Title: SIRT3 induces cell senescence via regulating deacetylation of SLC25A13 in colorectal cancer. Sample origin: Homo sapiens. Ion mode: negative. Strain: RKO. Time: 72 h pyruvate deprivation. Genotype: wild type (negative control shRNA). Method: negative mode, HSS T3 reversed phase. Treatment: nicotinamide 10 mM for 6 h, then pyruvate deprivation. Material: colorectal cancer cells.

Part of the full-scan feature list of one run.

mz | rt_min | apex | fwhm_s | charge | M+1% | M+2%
122.0340 | 13.98 | 3.2e5 | 22 | - | - | -
307.8546 | 13.99 | 2.0e6 | 39 | - | - | -
207.9171 | 13.99 | 1.4e6 | 26 | - | - | -
214.8785 | 13.99 | 1.4e6 | 27 | - | - | -
109.0388 | 13.99 | 1.3e6 | 35 | - | - | -
187.8593 | 13.99 | 4.2e5 | 21 | - | - | -
197.8882 | 13.99 | 3.9e5 | 24 | - | - | -
82.0279 | 13.99 | 3.7e5 | 37 | - | - | -
86.0229 | 13.99 | 3.6e5 | 32 | - | - | -
297.8258 | 13.99 | 3.3e5 | 35 | - | - | -
127.0494 | 13.99 | 2.0e5 | 25 | - | - | -
189.8563 | 14.01 | 2.7e5 | 17 | - | - | -
132.8659 | 14.01 | 2.2e5 | 27 | - | - | -
375.8418 | 14.01 | 1.8e5 | 19 | - | - | -
96.9582 | 14.04 | 9.5e5 | 31 | - | - | -
324.8448 | 14.04 | 4.8e5 | 37 | - | - | -
216.8752 | 14.04 | 4.3e5 | 20 | - | - | -
140.0447 | 14.04 | 2.4e5 | 22 | - | - | -
314.8161 | 14.04 | 1.6e5 | 27 | - | - | -
98.9472 | 14.06 | 2.7e5 | 13 | - | - | -
138.0289 | 14.06 | 2.2e5 | 11 | - | - | -
108.0184 | 14.06 | 2.1e5 | 25 | - | - | -
164.0447 | 14.06 | 2.0e5 | 18 | - | - | -
88.0021 | 14.07 | 1.4e6 | 59 | - | - | -
84.0072 | 14.07 | 8.5e5 | 32 | - | - | -
125.0337 | 14.07 | 5.5e5 | 24 | - | - | -
113.0337 | 14.07 | 5.3e5 | 26 | - | - | -
136.0497 | 14.07 | 4.5e5 | 22 | - | - | -
96.0072 | 14.07 | 4.4e5 | 29 | - | - | -
107.0232 | 14.07 | 4.4e5 | 21 | - | - | -
129.0286 | 14.07 | 3.0e5 | 22 | - | - | -
123.0181 | 14.07 | 2.9e5 | 20 | - | - | -
152.0447 | 14.07 | 2.8e5 | 17 | - | - | -
155.0444 | 14.07 | 2.7e5 | 26 | - | - | -
180.0397 | 14.07 | 2.3e5 | 11 | - | - | -
159.0393 | 14.07 | 1.6e5 | 29 | - | - | -
182.0555 | 14.07 | 1.6e5 | 22 | - | - | -
341.8349 | 14.07 | 1.6e5 | 17 | - | - | -
186.8959 | 14.07 | 1.5e5 | 27 | - | - | -
103.9183 | 14.11 | 1.7e6 | 15 | - | - | -
498.7820 | 14.12 | 2.5e5 | 35 | - | - | -
96.9677 | 14.16 | 1.3e6 | 36 | - | - | -
141.0287 | 14.17 | 5.4e5 | 36 | - | - | -
139.0130 | 14.17 | 2.0e5 | 39 | - | - | -
134.0453 | 14.25 | 1.8e6 | 17 | - | - | -
103.9183 | 14.27 | 1.5e6 | 14 | - | - | -
103.0018 | 14.27 | 2.9e5 | 33 | - | - | -
169.0237 | 14.27 | 1.5e5 | 37 | - | - | -
100.0021 | 14.29 | 1.3e6 | 29 | - | - | -
130.0127 | 14.29 | 2.5e5 | 29 | - | - | -
134.0453 | 14.32 | 1.6e6 | 5 | - | - | -
118.0127 | 14.40 | 1.9e5 | 42 | - | - | -
134.0453 | 14.44 | 1.7e6 | 6 | - | - | -
122.0228 | 14.49 | 1.1e6 | 62 | - | - | -
91.0018 | 14.49 | 7.5e5 | 11 | - | - | -
101.0225 | 14.57 | 2.0e6 | 62 | - | - | -
96.9677 | 14.57 | 1.5e6 | 21 | - | - | -
122.0228 | 14.57 | 1.2e6 | 7 | - | - | -
131.0330 | 14.57 | 9.4e5 | 67 | - | - | -
101.0225 | 14.62 | 1.9e6 | 9 | - | - | -
100.0021 | 14.62 | 1.1e6 | 10 | - | - | -
89.0248 | 14.69 | 1.8e5 | 10 | - | - | -
134.0453 | 14.70 | 1.6e6 | 8 | - | - | -
122.0228 | 14.70 | 1.1e6 | 5 | - | - | -
129.0174 | 14.72 | 9.0e5 | 13 | - | - | -
96.9677 | 14.84 | 1.3e6 | 9 | - | - | -
119.0331 | 14.85 | 3.8e5 | 9 | - | - | -
